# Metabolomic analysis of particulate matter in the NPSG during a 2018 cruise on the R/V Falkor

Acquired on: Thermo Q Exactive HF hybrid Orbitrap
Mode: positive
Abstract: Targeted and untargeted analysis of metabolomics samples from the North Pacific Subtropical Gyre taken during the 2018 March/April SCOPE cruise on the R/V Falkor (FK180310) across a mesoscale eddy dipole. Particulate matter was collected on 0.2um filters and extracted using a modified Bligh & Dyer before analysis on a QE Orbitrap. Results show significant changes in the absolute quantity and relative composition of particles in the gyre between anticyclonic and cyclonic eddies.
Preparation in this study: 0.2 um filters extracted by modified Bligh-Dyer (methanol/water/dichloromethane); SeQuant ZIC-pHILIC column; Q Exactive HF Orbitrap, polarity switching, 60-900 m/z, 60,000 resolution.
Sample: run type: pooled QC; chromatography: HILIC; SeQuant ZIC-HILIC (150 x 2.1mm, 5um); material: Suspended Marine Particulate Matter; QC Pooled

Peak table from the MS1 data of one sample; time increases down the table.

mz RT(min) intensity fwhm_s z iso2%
221.117 10.97 4.0e4 14 - -
299.185 10.97 3.8e4 9 - -
418.160 10.98 1.2e5 12 - -
372.190 10.98 9.0e4 14 - -
88.040 10.98 5.5e4 35 - -
227.212 11.00 5.8e4 35 - -
175.112 11.00 4.5e4 26 - -
450.270 11.00 4.3e4 10 - -
232.118 11.00 4.2e4 9 - -
207.138 11.00 4.2e4 29 - -
167.061 11.00 3.9e4 6 - -
98.995 11.01 6.4e4 213 - -
117.103 11.01 4.0e4 12 - -
278.212 11.01 4.0e4 6 - -
148.097 11.01 3.7e4 8 - -
125.045 11.03 2.2e5 215 - -
134.045 11.03 1.4e5 15 - -
183.035 11.03 5.8e4 8 - -
438.270 11.03 4.2e4 7 - -
190.957 11.03 4.1e4 14 - -
223.097 11.03 3.7e4 7 - -
199.006 11.04 1.8e5 211 - -
142.054 11.04 1.7e5 215 - -
328.978 11.04 7.3e4 207 - -
207.102 11.04 5.8e4 30 - -
149.117 11.04 5.4e4 10 - -
216.123 11.04 4.2e4 13 - -
126.092 11.04 4.0e4 9 - -
165.064 11.06 1.5e5 16 - -
60.058 11.06 7.9e4 21 - -
147.117 11.06 6.1e4 148 - -
357.099 11.06 4.9e4 9 - -
335.189 11.06 4.9e4 38 - -
274.201 11.06 4.8e4 17 - -
286.165 11.06 4.7e4 40 - -
422.238 11.06 4.1e4 25 - -
184.057 11.07 5.0e4 16 - -
272.149 11.09 5.3e4 42 - -
172.116 11.09 5.0e4 27 - -
143.070 11.09 4.7e4 6 - -
159.016 11.09 4.2e4 25 - -
83.050 11.09 4.1e4 32 - -
84.081 11.09 3.7e4 12 - -
271.190 11.09 3.6e4 9 - -
434.275 11.09 3.6e4 8 - -
62.982 11.12 4.4e4 9 - -
149.060 11.12 4.0e4 8 - -
184.073 11.13 1.1e5 25 - -
228.131 11.13 3.5e4 6 - -
60.058 11.15 9.1e4 7 - -
272.186 11.15 5.4e4 72 - -
297.170 11.15 4.3e4 21 - -
368.228 11.15 4.1e4 17 - -
167.061 11.15 3.8e4 7 - -
360.202 11.16 6.4e4 205 - -
299.149 11.16 6.2e4 38 - -
318.155 11.16 4.5e4 15 - -
404.264 11.16 4.1e4 10 - -
201.039 11.18 2.0e5 211 - -
228.160 11.18 5.1e4 133 - -
418.244 11.18 4.9e4 48 - -
448.254 11.18 3.5e4 10 - -
111.067 11.18 3.5e4 15 - -
118.123 11.19 1.7e5 4 - -
95.546 11.19 5.5e4 30 - -
439.995 11.19 4.3e4 12 - -
115.059 11.19 4.1e4 9 - -
378.249 11.19 3.4e4 10 - -
112.051 11.19 3.2e4 6 - -
247.167 11.21 4.1e4 55 - -
230.175 11.21 4.0e4 10 - -
278.212 11.22 5.0e4 9 - -
153.102 11.22 4.5e4 54 - -
289.165 11.22 3.7e4 8 - -
115.557 11.24 5.5e4 32 - -
335.189 11.24 5.0e4 20 - -
226.108 11.26 5.4e4 53 - -
183.035 11.26 5.4e4 24 - -
360.238 11.26 5.1e4 44 - -
139.087 11.26 5.0e4 14 - -
87.056 11.26 4.3e4 32 - -
191.107 11.26 4.2e4 24 - -
438.998 11.26 4.1e4 9 - -
254.999 11.26 4.1e4 6 - -
277.200 11.26 3.8e4 14 - -
140.021 11.27 2.2e5 214 - -
175.112 11.27 4.6e4 8 - -
229.107 11.29 5.3e4 38 - -
290.269 11.29 4.6e4 17 - -
227.212 11.30 5.7e4 25 - -
179.997 11.30 5.1e4 59 - -
313.164 11.30 5.1e4 39 - -
304.212 11.30 4.2e4 10 - -
106.066 11.30 4.2e4 17 - -
160.013 11.30 4.2e4 19 - -
264.181 11.30 4.0e4 19 - -
237.112 11.30 3.9e4 8 - -
223.021 11.30 3.7e4 17 - -
60.058 11.32 8.2e4 7 - -
214.144 11.33 6.8e4 186 - -
190.957 11.33 4.5e4 15 - -
283.283 11.33 4.4e4 24 - -
143.070 11.33 4.3e4 16 - -
154.005 11.33 4.3e4 34 - -
167.071 11.35 4.2e4 10 - -
390.249 11.36 3.6e4 15 - -
130.050 11.36 3.4e4 6 - -
240.123 11.38 3.5e4 9 - -
178.083 11.38 3.5e4 15 - -
95.050 11.39 8.0e4 10 - -
222.149 11.41 4.9e4 34 - -
85.077 11.41 4.8e4 16 - -
227.082 11.44 6.1e4 17 - -
137.060 11.44 4.2e4 18 - -
84.081 11.44 4.1e4 9 - -
259.008 11.45 4.4e4 28 - -
140.067 11.47 6.1e4 210 - -
300.181 11.47 4.8e4 15 - -
295.191 11.47 4.4e4 34 - -
285.030 11.47 4.3e4 13 - -
106.038 11.47 4.0e4 10 - -
259.118 11.47 3.9e4 7 - -
228.131 11.47 3.8e4 10 - -
289.165 11.47 3.4e4 14 - -
152.082 11.48 4.6e4 31 - -
153.127 11.48 4.5e4 38 - -
122.105 11.48 4.0e4 11 - -
224.037 11.48 4.0e4 8 - -
448.254 11.48 3.9e4 10 - -
207.138 11.48 3.8e4 6 - -
278.212 11.48 3.7e4 15 - -
111.067 11.48 3.5e4 10 - -
148.097 11.48 3.2e4 10 - -
222.058 11.50 1.0e5 209 - -
104.107 11.50 7.4e4 42 - -
274.201 11.50 3.4e4 8 - -
143.055 11.51 7.1e4 213 - -
223.057 11.51 5.4e4 25 - -
253.180 11.51 4.7e4 40 - -
167.061 11.51 4.6e4 9 - -
159.117 11.51 3.3e4 10 - -
167.067 11.54 2.1e5 213 - -
95.050 11.56 5.9e4 8 - -
438.998 11.56 3.4e4 5 - -
138.055 11.57 4.1e4 11 - -
244.191 11.59 5.0e4 78 - -
232.118 11.59 4.5e4 12 - -
143.070 11.59 4.5e4 10 - -
327.180 11.60 4.8e4 18 - -
140.015 11.60 4.2e4 12 - -
84.045 11.60 4.1e4 9 - -
169.046 11.60 3.2e4 19 - -
95.049 11.62 6.4e4 7 - -
142.123 11.62 4.3e4 10 - -
202.108 11.62 3.6e4 14 - -
184.057 11.63 5.4e4 106 - -
113.071 11.63 5.3e4 108 - -
335.189 11.63 4.7e4 5 - -
105.043 11.63 3.7e4 29 - -
254.999 11.63 3.4e4 15 - -
112.084 11.65 5.9e4 91 - -
313.165 11.65 4.1e4 16 - -
172.116 11.66 3.5e4 6 - -
184.105 11.66 3.3e4 8 - -
72.081 11.68 2.5e5 23 - -
496.918 11.68 3.3e4 15 - -
147.984 11.69 8.5e4 380 - -
112.062 11.69 5.4e4 15 - -
117.103 11.69 4.4e4 50 - -
287.149 11.69 4.4e4 9 - -
143.030 11.69 4.3e4 14 - -
115.557 11.69 4.3e4 22 - -
96.056 11.69 3.9e4 5 - -
207.138 11.69 3.9e4 31 - -
278.212 11.69 3.4e4 6 - -
159.117 11.69 3.3e4 8 - -
191.107 11.71 5.0e4 24 - -
149.060 11.71 4.6e4 22 - -
175.112 11.71 4.5e4 53 - -
119.069 11.71 4.0e4 19 - -
160.013 11.71 3.9e4 27 - -
183.035 11.71 3.9e4 8 - -
368.099 11.72 9.9e4 88 - -
366.213 11.72 6.2e4 96 - -
261.134 11.72 5.5e4 134 - -
272.150 11.72 4.8e4 111 - -
299.186 11.72 4.4e4 14 - -
216.123 11.72 4.1e4 8 - -
83.050 11.72 4.0e4 27 - -
382.130 11.72 3.4e4 12 - -
95.050 11.74 6.7e4 11 - -
106.066 11.74 5.4e4 82 - -
259.118 11.74 4.9e4 15 - -
149.117 11.74 4.7e4 23 - -
286.165 11.74 4.1e4 5 - -
126.035 11.74 3.3e4 8 - -
266.160 11.77 5.7e4 84 - -
304.212 11.77 4.2e4 53 - -
411.990 11.78 2.1e5 133 - -
140.082 11.78 5.9e4 5 - -
335.189 11.78 5.6e4 13 - -
183.078 11.78 5.3e4 26 - -
297.170 11.78 4.8e4 53 - -
141.014 11.78 4.8e4 22 - -
167.143 11.78 4.5e4 61 - -
207.102 11.78 4.4e4 8 - -
202.108 11.78 4.0e4 22 - -
172.116 11.78 3.9e4 22 - -
227.418 11.78 3.6e4 25 - -
377.228 11.78 3.6e4 8 - -
85.065 11.80 5.1e4 22 - -
439.995 11.80 3.9e4 15 - -
228.131 11.80 3.5e4 6 - -
62.982 11.83 4.4e4 25 - -
450.270 11.83 3.7e4 11 - -
397.973 11.84 7.4e4 110 - -
218.103 11.84 4.4e4 8 - -
272.186 11.84 4.4e4 7 - -
231.116 11.84 3.6e4 10 - -
429.016 11.86 6.2e4 110 - -
196.097 11.86 5.9e4 36 - -
352.233 11.86 5.0e4 32 - -
112.087 11.86 4.4e4 26 - -
226.108 11.86 4.4e4 18 - -
390.249 11.86 4.2e4 18 - -
448.255 11.86 3.8e4 6 - -
106.038 11.86 3.7e4 11 - -
378.249 11.86 3.4e4 9 - -
299.149 11.88 5.3e4 22 - -
251.164 11.88 4.3e4 25 - -
105.954 11.88 4.3e4 8 - -
105.044 11.88 3.9e4 8 - -
119.069 11.88 3.9e4 27 - -
95.050 11.89 6.5e4 5 - -
286.165 11.89 4.2e4 5 - -
71.050 11.89 3.9e4 10 - -
236.953 11.94 4.4e4 9 - -
167.071 11.94 4.2e4 16 - -
235.913 11.95 1.5e5 301 - -
95.050 11.95 6.7e4 9 - -
194.085 11.95 5.3e4 47 - -
338.218 11.95 5.2e4 75 - -
209.154 11.95 5.2e4 60 - -
254.999 11.95 4.2e4 9 - -
142.123 11.95 3.9e4 12 - -
138.066 11.95 3.8e4 6 - -
260.186 11.95 3.6e4 5 - -
62.982 11.95 3.4e4 11 - -
413.987 11.97 1.0e5 135 - -
436.255 11.97 7.9e4 10 - -
390.212 11.97 5.4e4 83 - -
138.055 11.97 4.6e4 68 - -
285.030 11.97 4.6e4 28 - -
275.149 11.97 3.9e4 13 - -
243.160 11.97 3.9e4 18 - -
162.009 11.97 3.8e4 7 - -
60.058 11.98 1.1e5 50 - -
100.087 11.98 6.9e4 148 - -
149.133 11.98 5.2e4 85 - -
87.056 11.98 4.8e4 35 - -
114.103 11.98 4.3e4 34 - -
127.112 11.98 3.7e4 14 - -
178.083 11.98 3.6e4 5 - -
253.965 12.00 6.9e4 163 - -
173.081 12.00 4.2e4 84 - -
139.087 12.00 3.8e4 36 - -
96.089 12.00 3.5e4 15 - -
227.212 12.01 5.5e4 22 - -
149.060 12.01 5.0e4 11 - -
261.134 12.01 4.8e4 9 - -
222.149 12.01 4.3e4 4 - -
216.124 12.01 3.5e4 10 - -
173.117 12.01 3.4e4 7 - -
107.050 12.01 3.4e4 7 - -
239.985 12.03 1.0e5 207 - -
232.984 12.03 7.8e4 182 - -
337.205 12.03 4.8e4 31 - -
287.149 12.03 4.8e4 26 - -
207.102 12.03 4.6e4 26 - -
83.050 12.03 4.3e4 15 - -
313.165 12.03 4.3e4 17 - -
279.002 12.03 4.0e4 8 - -
159.117 12.03 3.8e4 7 - -
149.117 12.04 4.2e4 7 - -
360.238 12.04 4.1e4 19 - -
105.954 12.04 3.7e4 15 - -
164.107 12.06 3.6e4 12 - -
332.171 12.07 4.5e4 33 - -
140.107 12.07 4.2e4 25 - -
300.181 12.07 4.1e4 8 - -
232.118 12.07 3.8e4 11 - -
243.207 12.07 3.4e4 7 - -
223.097 12.07 3.3e4 12 - -
259.008 12.10 4.8e4 17 - -
285.133 12.10 3.9e4 9 - -
184.105 12.10 3.9e4 8 - -
414.981 12.12 4.2e4 15 - -
325.202 12.13 5.4e4 61 - -
438.998 12.13 4.8e4 46 - -
286.165 12.15 4.8e4 15 - -
450.270 12.15 3.8e4 20 - -
254.999 12.15 3.7e4 8 - -
432.260 12.15 3.6e4 13 - -
501.914 12.15 3.6e4 8 - -
140.082 12.16 6.5e4 45 - -
154.005 12.16 4.5e4 16 - -
295.191 12.16 3.6e4 12 - -
95.546 12.18 3.9e4 16 - -
408.259 12.18 3.6e4 6 - -
73.077 12.19 4.9e4 34 - -
418.244 12.19 4.7e4 77 - -
149.117 12.19 4.5e4 5 - -
396.037 12.19 4.5e4 79 - -
167.062 12.19 3.9e4 4 - -
227.418 12.19 3.6e4 8 - -
212.986 12.21 6.8e4 183 - -
283.283 12.21 4.7e4 47 - -
267.977 12.21 4.4e4 50 - -
335.190 12.21 4.0e4 11 - -
327.180 12.21 3.8e4 10 - -
95.050 12.22 7.3e4 10 - -
86.072 12.22 6.8e4 164 - -
112.087 12.22 5.8e4 66 - -
116.119 12.22 5.6e4 78 - -
223.021 12.22 3.9e4 16 - -
138.066 12.22 3.9e4 11 - -
85.065 12.24 5.4e4 59 - -
290.269 12.24 5.2e4 69 - -
191.107 12.24 4.2e4 15 - -
126.035 12.24 3.6e4 26 - -
183.036 12.25 5.0e4 12 - -
253.180 12.25 4.4e4 35 - -
218.103 12.25 3.5e4 15 - -
195.975 12.27 9.7e4 156 - -
313.144 12.27 5.6e4 98 - -
227.212 12.27 5.0e4 55 - -
275.149 12.27 4.5e4 42 - -
410.239 12.27 4.0e4 10 - -
448.255 12.27 3.8e4 5 - -
240.998 12.28 1.3e5 209 - -
190.957 12.28 5.4e4 89 - -
113.097 12.28 4.8e4 31 - -
166.083 12.28 3.9e4 5 - -
264.181 12.28 3.9e4 25 - -
284.988 12.30 1.0e5 210 - -
219.990 12.30 6.1e4 125 - -
183.078 12.30 4.1e4 21 - -
84.056 12.30 3.9e4 23 - -
318.155 12.30 3.9e4 29 - -
294.155 12.30 3.8e4 11 - -
154.005 12.31 4.6e4 12 - -
295.191 12.31 3.4e4 19 - -
178.083 12.31 3.4e4 8 - -
165.064 12.33 1.5e5 26 - -
414.981 12.34 4.3e4 14 - -
300.181 12.34 3.7e4 7 - -
85.077 12.37 5.2e4 50 - -
232.118 12.37 4.0e4 19 - -
112.051 12.39 4.7e4 106 - -
390.249 12.39 4.7e4 20 - -
172.133 12.40 5.9e4 155 - -
179.143 12.40 5.4e4 128 - -
273.170 12.40 4.8e4 6 - -
439.995 12.40 4.8e4 19 - -
226.108 12.40 4.6e4 46 - -
153.128 12.40 4.3e4 29 - -
285.030 12.40 4.3e4 20 - -
360.238 12.40 4.2e4 11 - -
224.037 12.40 4.2e4 33 - -
496.918 12.40 3.7e4 7 - -
285.133 12.40 3.6e4 4 - -
501.914 12.40 3.4e4 25 - -
126.091 12.42 4.5e4 10 - -
422.238 12.42 4.1e4 5 - -
376.197 12.42 3.4e4 7 - -
207.102 12.43 4.1e4 8 - -
272.186 12.45 4.4e4 33 - -
196.097 12.47 4.9e4 31 - -
231.123 12.47 4.5e4 107 - -
142.123 12.47 3.8e4 7 - -
167.061 12.47 3.4e4 10 - -
241.155 12.48 5.0e4 27 - -
186.160 12.48 4.0e4 4 - -
149.060 12.50 4.5e4 51 - -
335.189 12.50 4.1e4 17 - -
287.149 12.50 3.7e4 11 - -
112.062 12.51 4.5e4 15 - -
352.233 12.51 3.8e4 25 - -
243.207 12.51 3.4e4 10 - -
107.050 12.51 3.3e4 5 - -
143.107 12.51 3.3e4 12 - -
96.056 12.53 4.2e4 6 - -
101.026 12.54 1.0e5 213 - -
173.993 12.54 6.5e4 159 - -
122.105 12.54 4.0e4 9 - -
159.117 12.54 3.7e4 6 - -
230.175 12.54 3.3e4 5 - -
179.997 12.56 4.7e4 63 - -
153.102 12.56 4.4e4 55 - -
259.118 12.56 3.9e4 5 - -
